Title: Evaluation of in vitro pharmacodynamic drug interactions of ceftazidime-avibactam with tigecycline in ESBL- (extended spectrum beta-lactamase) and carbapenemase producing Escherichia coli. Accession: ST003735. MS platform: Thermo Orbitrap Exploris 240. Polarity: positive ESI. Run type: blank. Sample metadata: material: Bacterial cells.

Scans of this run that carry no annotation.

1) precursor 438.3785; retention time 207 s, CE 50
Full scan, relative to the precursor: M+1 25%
strong (>30%): 57.1067 80.8159 160.6184 228.3999 228.4309 417.5153
medium (5-30%): 89.6106 146.7705 240.0318 268.5001 321.4113 348.3660

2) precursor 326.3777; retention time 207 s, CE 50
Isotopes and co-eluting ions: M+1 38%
strong (>30%): 59.9831 110.0038 135.9185 175.8317 187.9799 200.8581

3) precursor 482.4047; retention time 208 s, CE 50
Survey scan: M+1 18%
strong (>30%): 105.4620 221.7471 228.4078 228.4338

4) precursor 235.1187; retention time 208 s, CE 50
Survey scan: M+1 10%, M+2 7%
strong (>30%): 52.8292 54.3956 60.5486 110.0715 116.8017 228.4045 235.1174

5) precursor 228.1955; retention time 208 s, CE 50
strong (>30%): 58.6310 66.6272 72.7310 124.2410 157.4322 226.3896

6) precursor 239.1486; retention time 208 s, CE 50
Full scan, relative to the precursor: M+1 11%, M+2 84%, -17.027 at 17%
strong (>30%): 228.4013 228.4339
medium (5-30%): 70.6864 94.6179 96.8372 123.5391 125.5911 129.7211 156.2489

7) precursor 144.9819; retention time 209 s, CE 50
strong (>30%): 41.3263 121.4819 121.9665

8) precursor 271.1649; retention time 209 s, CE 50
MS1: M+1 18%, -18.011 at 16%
strong (>30%): 228.4179
medium (5-30%): 67.7229 68.0218 80.1393 211.1819

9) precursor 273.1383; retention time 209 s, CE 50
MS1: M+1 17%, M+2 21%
strong (>30%): 68.9986 140.0349 167.0728 180.0816 220.0733

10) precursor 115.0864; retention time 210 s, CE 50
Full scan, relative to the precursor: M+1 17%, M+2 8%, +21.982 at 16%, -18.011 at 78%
strong (>30%): 70.0651 77.8907
medium (5-30%): 40.9178 57.8483 66.1442

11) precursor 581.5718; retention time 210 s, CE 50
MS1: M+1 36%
strong (>30%): 68.9210 282.2805 338.0285 417.9498

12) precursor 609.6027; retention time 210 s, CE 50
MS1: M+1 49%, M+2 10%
strong (>30%): 228.4172
medium (5-30%): 79.9664 91.0924 251.6888 289.7166

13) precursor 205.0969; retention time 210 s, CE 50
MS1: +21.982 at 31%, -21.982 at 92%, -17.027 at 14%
strong (>30%): 48.0614 72.2092 99.0552 115.5285

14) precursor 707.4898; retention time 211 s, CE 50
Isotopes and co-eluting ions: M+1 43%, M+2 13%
strong (>30%): 120.3495 228.4073 341.0071 532.3333
medium (5-30%): 76.4692 184.5575

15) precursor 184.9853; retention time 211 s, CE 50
strong (>30%): 86.1776 87.0814 121.2648

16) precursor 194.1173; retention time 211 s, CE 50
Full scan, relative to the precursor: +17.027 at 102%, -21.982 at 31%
strong (>30%): 53.3685 89.7107 107.7942 131.5297 135.0438 158.4672

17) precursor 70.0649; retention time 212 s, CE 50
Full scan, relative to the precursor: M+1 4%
strong (>30%): 70.0650
weak (<5%): 54.2790

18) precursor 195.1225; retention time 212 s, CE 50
strong (>30%): 69.4113 105.4035 126.4167

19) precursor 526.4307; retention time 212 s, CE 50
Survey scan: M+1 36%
strong (>30%): 104.8480 116.0388 122.9518 151.9738 214.0700 494.9241

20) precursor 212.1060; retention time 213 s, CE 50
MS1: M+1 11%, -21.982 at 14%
strong (>30%): 58.0651 96.8698 130.9675

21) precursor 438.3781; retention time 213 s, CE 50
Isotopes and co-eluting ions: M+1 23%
strong (>30%): 56.8269 62.6525 91.5133 106.8626 163.0242 204.8522 228.4080 228.4313

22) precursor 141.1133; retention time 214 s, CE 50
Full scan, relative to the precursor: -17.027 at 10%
strong (>30%): 75.3240 115.3779 134.2418 141.1135

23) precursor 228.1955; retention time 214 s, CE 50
strong (>30%): 61.2395 74.7937 166.6361 172.4449 182.6913

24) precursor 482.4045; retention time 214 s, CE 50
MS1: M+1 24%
strong (>30%): 228.4002 228.4311
medium (5-30%): 69.4890 94.2165 193.9082 290.4446

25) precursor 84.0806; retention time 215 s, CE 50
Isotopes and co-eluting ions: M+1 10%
strong (>30%): 84.0806
medium (5-30%): 56.0494

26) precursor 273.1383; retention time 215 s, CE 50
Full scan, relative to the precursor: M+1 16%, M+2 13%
strong (>30%): 228.4175
medium (5-30%): 53.4964 69.8671 93.8227 102.6064 105.8736 167.0737 197.0923

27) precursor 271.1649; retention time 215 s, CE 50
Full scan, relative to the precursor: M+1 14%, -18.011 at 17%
strong (>30%): 70.0651 228.4116
medium (5-30%): 53.2820 57.1771 57.5867 70.4451 84.5147

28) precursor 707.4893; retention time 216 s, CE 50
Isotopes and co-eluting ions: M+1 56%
strong (>30%): 228.4248
medium (5-30%): 101.5185 119.9672 156.3060 404.9557

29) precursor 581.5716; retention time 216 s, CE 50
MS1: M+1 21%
strong (>30%): 71.9154 72.3955 73.0100 75.3499 75.6119 228.4019 228.4290 423.2829

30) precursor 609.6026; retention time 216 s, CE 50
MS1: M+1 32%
strong (>30%): 112.1394 166.1542 273.0666 289.8822
